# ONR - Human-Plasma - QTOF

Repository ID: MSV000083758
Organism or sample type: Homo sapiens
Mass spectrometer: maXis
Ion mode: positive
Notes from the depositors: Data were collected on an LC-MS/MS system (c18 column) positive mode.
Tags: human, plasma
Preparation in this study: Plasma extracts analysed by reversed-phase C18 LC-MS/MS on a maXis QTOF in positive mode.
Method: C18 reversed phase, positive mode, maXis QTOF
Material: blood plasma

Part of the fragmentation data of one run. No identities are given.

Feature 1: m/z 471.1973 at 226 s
|m/z|Rel. Int.|
|:-:|:-:|
|108.043|6|
|113.021|5|
|156.077|18|
|285.132|5|
|311.080|5|
|353.090|11|
|361.184|9|
|435.221|104|
|436.225|19|
|471.197|999|

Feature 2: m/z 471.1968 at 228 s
|m/z|Rel. Int.|
|:-:|:-:|
|97.029|25|
|108.044|19|
|156.078|27|
|254.104|33|
|353.095|19|
|435.219|117|
|436.226|18|
|471.195|999|

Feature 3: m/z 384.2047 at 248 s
|m/z|Rel. Int.|
|:-:|:-:|
|381.709|68|
|384.206|999|

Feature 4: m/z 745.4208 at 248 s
|m/z|Rel. Int.|
|:-:|:-:|
|745.418|999|

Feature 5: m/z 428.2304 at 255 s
|m/z|Rel. Int.|
|:-:|:-:|
|177.108|26|
|189.044|21|
|233.068|28|
|277.096|32|
|425.219|92|
|425.726|41|
|428.230|999|

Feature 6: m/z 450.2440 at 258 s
|m/z|Rel. Int.|
|:-:|:-:|
|89.060|14|
|304.196|13|
|409.317|14|
|434.268|16|
|436.270|24|
|447.239|49|
|447.733|58|
|448.244|16|
|450.244|999|

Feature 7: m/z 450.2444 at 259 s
|m/z|Rel. Int.|
|:-:|:-:|
|138.904|45|
|144.077|48|
|304.191|63|
|450.244|999|

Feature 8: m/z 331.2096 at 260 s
|m/z|Rel. Int.|
|:-:|:-:|
|227.120|48|
|240.093|60|
|255.114|191|
|329.194|38|
|331.209|999|

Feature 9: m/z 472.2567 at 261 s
|m/z|Rel. Int.|
|:-:|:-:|
|89.062|14|
|133.085|27|
|140.066|15|
|196.087|12|
|207.061|11|
|233.072|11|
|290.209|66|
|308.218|14|
|447.239|14|
|469.246|56|
|469.747|47|
|472.258|999|

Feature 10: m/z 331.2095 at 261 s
|m/z|Rel. Int.|
|:-:|:-:|
|255.113|105|
|329.193|97|
|331.211|999|

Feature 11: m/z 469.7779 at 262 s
|m/z|Rel. Int.|
|:-:|:-:|
|89.061|710|
|133.088|999|
|140.067|636|
|290.210|643|
|452.252|614|

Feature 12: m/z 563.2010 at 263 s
|m/z|Rel. Int.|
|:-:|:-:|
|527.225|92|
|528.229|39|
|563.200|999|

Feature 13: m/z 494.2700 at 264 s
|m/z|Rel. Int.|
|:-:|:-:|
|89.060|18|
|166.086|10|
|188.917|13|
|207.050|12|
|320.136|11|
|332.223|11|
|453.187|11|
|455.189|27|
|491.160|151|
|491.263|30|
|491.755|15|
|492.162|51|
|492.297|41|
|494.270|999|

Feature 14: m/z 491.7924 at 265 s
|m/z|Rel. Int.|
|:-:|:-:|
|133.085|42|
|453.193|101|
|455.179|40|
|489.162|999|
|490.166|210|
|490.280|52|

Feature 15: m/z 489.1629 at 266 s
|m/z|Rel. Int.|
|:-:|:-:|
|129.055|39|
|140.070|51|
|355.042|67|
|417.209|60|
|453.182|73|
|454.194|47|
|489.164|999|

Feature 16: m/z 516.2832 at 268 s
|m/z|Rel. Int.|
|:-:|:-:|
|432.212|67|
|513.319|38|
|513.780|52|
|514.299|114|
|516.283|999|

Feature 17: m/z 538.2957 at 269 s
|m/z|Rel. Int.|
|:-:|:-:|
|89.059|16|
|218.109|8|
|535.282|23|
|535.779|12|
|536.284|12|
|538.296|999|

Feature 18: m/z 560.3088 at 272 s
|m/z|Rel. Int.|
|:-:|:-:|
|80.947|20|
|133.085|36|
|387.213|107|
|557.301|27|
|557.803|26|
|560.309|999|

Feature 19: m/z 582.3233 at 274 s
|m/z|Rel. Int.|
|:-:|:-:|
|89.061|16|
|133.084|14|
|582.323|999|

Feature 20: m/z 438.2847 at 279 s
|m/z|Rel. Int.|
|:-:|:-:|
|128.955|49|
|246.223|59|
|268.897|51|
|274.218|999|
|275.219|159|
|292.222|129|
|293.231|50|
|438.284|967|

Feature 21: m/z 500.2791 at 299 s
|m/z|Rel. Int.|
|:-:|:-:|
|118.083|51|
|173.095|64|
|380.330|728|
|381.336|214|
|401.067|54|
|420.242|130|
|497.280|63|
|498.266|67|
|500.282|999|

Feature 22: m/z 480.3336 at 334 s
|m/z|Rel. Int.|
|:-:|:-:|
|142.939|89|
|316.191|68|
|316.264|662|
|317.262|74|
|319.236|62|
|334.271|110|
|477.255|78|
|480.330|999|

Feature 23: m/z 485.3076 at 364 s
|m/z|Rel. Int.|
|:-:|:-:|
|482.274|67|
|483.292|173|
|485.309|999|

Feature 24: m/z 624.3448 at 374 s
|m/z|Rel. Int.|
|:-:|:-:|
|255.211|260|
|256.215|54|
|273.221|53|
|449.253|42|
|477.989|50|
|540.006|135|
|558.018|44|
|622.028|999|

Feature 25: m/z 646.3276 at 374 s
|m/z|Rel. Int.|
|:-:|:-:|
|451.281|98|
|469.293|999|
|470.295|254|
|471.297|41|
|511.304|43|
|646.326|105|

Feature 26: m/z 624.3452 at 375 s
|m/z|Rel. Int.|
|:-:|:-:|
|255.210|114|
|477.988|52|
|540.006|105|
|558.016|41|
|622.029|999|

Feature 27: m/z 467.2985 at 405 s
|m/z|Rel. Int.|
|:-:|:-:|
|194.938|55|
|464.270|52|
|465.281|195|
|467.299|999|

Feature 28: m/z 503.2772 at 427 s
|m/z|Rel. Int.|
|:-:|:-:|
|136.924|55|
|465.291|70|
|467.297|999|
|468.306|269|
|469.305|75|
|501.249|51|
|503.276|109|

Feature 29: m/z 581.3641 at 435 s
|m/z|Rel. Int.|
|:-:|:-:|
|467.304|48|
|581.367|999|

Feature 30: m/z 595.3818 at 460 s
|m/z|Rel. Int.|
|:-:|:-:|
|345.240|40|
|353.273|42|
|595.383|999|

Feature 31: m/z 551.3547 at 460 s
|m/z|Rel. Int.|
|:-:|:-:|
|129.055|39|
|549.380|35|
|551.355|999|

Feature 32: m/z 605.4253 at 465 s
|m/z|Rel. Int.|
|:-:|:-:|
|361.192|51|
|605.424|999|

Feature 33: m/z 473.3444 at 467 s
|m/z|Rel. Int.|
|:-:|:-:|
|140.037|109|
|259.056|28|
|343.214|34|
|355.221|24|
|425.285|31|
|473.346|999|

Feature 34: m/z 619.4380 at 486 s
|m/z|Rel. Int.|
|:-:|:-:|
|269.937|63|
|289.942|56|
|291.938|53|
|331.955|94|
|351.960|67|
|353.954|68|
|373.964|51|
|393.972|189|
|395.968|44|
|413.977|123|
|415.972|126|
|455.990|162|
|457.989|46|
|475.995|220|
|477.987|386|
|540.007|999|
|541.010|58|
|558.015|280|
|559.014|45|
|619.441|954|

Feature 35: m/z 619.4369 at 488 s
|m/z|Rel. Int.|
|:-:|:-:|
|289.943|46|
|309.948|53|
|311.950|48|
|331.953|102|
|351.960|109|
|353.956|41|
|393.970|201|
|413.976|153|
|415.973|127|
|416.965|50|
|455.986|195|
|457.985|40|
|475.994|197|
|477.991|304|
|540.007|999|
|541.011|57|
|558.018|380|
|619.436|321|

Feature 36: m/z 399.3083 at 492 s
|m/z|Rel. Int.|
|:-:|:-:|
|83.084|31|
|107.084|28|
|283.267|35|
|311.295|183|
|343.223|183|
|379.316|30|
|399.309|999|

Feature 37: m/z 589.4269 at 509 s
|m/z|Rel. Int.|
|:-:|:-:|
|331.218|29|
|519.261|60|
|520.260|48|
|587.547|415|
|589.430|999|

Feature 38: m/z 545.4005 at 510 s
|m/z|Rel. Int.|
|:-:|:-:|
|349.186|22|
|543.400|31|
|545.404|999|

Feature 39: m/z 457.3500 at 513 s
|m/z|Rel. Int.|
|:-:|:-:|
|343.224|121|
|344.218|21|
|345.240|33|
|455.306|23|
|457.349|999|

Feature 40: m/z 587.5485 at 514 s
|m/z|Rel. Int.|
|:-:|:-:|
|190.921|54|
|343.219|138|
|345.234|63|
|519.264|88|
|587.548|999|
